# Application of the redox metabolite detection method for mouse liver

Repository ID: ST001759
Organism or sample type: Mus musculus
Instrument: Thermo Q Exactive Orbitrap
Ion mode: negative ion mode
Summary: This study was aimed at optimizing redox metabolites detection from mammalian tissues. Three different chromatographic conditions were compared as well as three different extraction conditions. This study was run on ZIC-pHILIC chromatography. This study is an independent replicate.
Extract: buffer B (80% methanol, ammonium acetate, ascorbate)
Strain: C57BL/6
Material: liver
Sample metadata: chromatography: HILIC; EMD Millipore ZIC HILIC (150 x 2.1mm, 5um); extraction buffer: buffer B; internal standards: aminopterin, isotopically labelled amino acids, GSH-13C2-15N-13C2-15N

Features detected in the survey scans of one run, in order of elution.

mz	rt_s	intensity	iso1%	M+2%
586.097	442	3.2e4	-	-
131.035	442	3.0e4	-	-
72.993	442	2.5e4	-	-
139.077	442	2.0e4	-	-
96.977	444	1.1e5	-	-
88.040	444	8.4e4	-	-
264.077	444	2.1e4	-	-
331.050	445	2.3e4	-	-
140.978	445	9.0e4	-	-
267.108	445	6.2e4	16	-
120.070	445	5.6e4	-	-
125.900	445	3.6e4	-	-
233.030	445	2.8e4	-	-
127.004	445	2.7e4	-	-
201.077	445	2.5e4	-	-
420.145	445	2.2e4	-	-
213.143	445	2.1e4	-	-
308.013	447	3.2e4	-	-
190.094	447	1.2e5	-	-
202.049	447	8.0e4	-	-
245.078	447	3.5e4	-	-
131.046	447	3.4e4	-	-
196.029	447	2.4e4	-	-
77.970	447	2.2e4	-	-
185.009	449	1.4e5	-	-
394.965	449	8.7e4	13	-
93.009	449	3.0e4	-	-
267.073	449	2.7e4	-	-
189.077	449	2.0e4	-	-
345.043	450	5.4e4	-	-
167.852	450	2.9e4	-	-
212.075	450	2.6e4	-	-
137.987	450	2.6e4	-	-
168.078	450	2.5e4	-	-
108.046	450	2.2e4	-	-
284.065	451	2.5e4	-	-
300.040	452	6.7e4	-	-
242.041	452	5.8e4	-	-
169.123	452	4.6e4	-	-
105.056	452	2.8e4	-	-
94.030	452	2.8e4	-	-
222.765	452	2.4e4	-	-
187.109	452	2.4e4	-	-
223.134	452	2.3e4	-	-
130.015	453	6.3e4	-	-
169.850	453	3.6e4	-	-
174.955	453	2.8e4	-	-
163.077	453	2.2e4	-	-
154.947	455	1.1e5	-	-
216.099	455	5.3e4	-	-
232.925	455	5.1e4	-	-
221.182	455	3.3e4	-	-
133.014	455	3.2e4	-	-
180.958	455	3.0e4	-	-
233.191	455	2.7e4	-	-
272.944	455	2.6e4	-	-
411.015	455	2.5e4	-	-
125.061	455	2.4e4	-	-
261.025	455	2.2e4	-	-
113.036	455	2.2e4	-	-
321.024	455	2.1e4	-	-
207.139	455	2.1e4	-	-
136.052	455	2.0e4	-	-
92.025	455	2.0e4	-	-
78.919	456	4.1e4	-	-
138.941	456	2.8e4	-	-
246.930	456	2.5e4	-	-
350.870	456	2.5e4	-	-
163.040	456	2.3e4	-	-
190.036	458	6.2e4	-	-
80.917	458	5.3e4	-	-
176.817	458	4.1e4	-	-
299.063	458	4.0e4	-	-
416.143	458	3.2e4	-	-
270.946	458	2.5e4	-	-
180.813	458	2.4e4	-	-
170.082	458	2.2e4	-	-
144.975	458	2.1e4	-	-
93.019	458	2.1e4	-	-
162.093	458	2.0e4	-	-
156.943	459	9.5e4	-	-
178.815	459	5.9e4	-	-
112.999	459	2.0e4	-	-
140.919	461	2.3e4	-	-
223.076	461	2.2e4	-	-
97.030	461	2.1e4	-	-
142.999	462	6.3e4	-	-
286.912	462	3.1e4	-	-
254.882	462	2.2e4	-	-
164.955	462	2.2e4	-	-
96.977	464	1.0e5	-	-
228.995	464	9.6e4	-	-
246.898	464	2.9e4	-	-
154.015	464	2.7e4	-	-
159.078	464	2.4e4	-	-
75.045	464	2.3e4	-	-
287.052	464	2.0e4	-	-
166.014	464	2.0e4	-	-
296.053	464	2.0e4	-	-
208.935	465	1.1e5	-	-
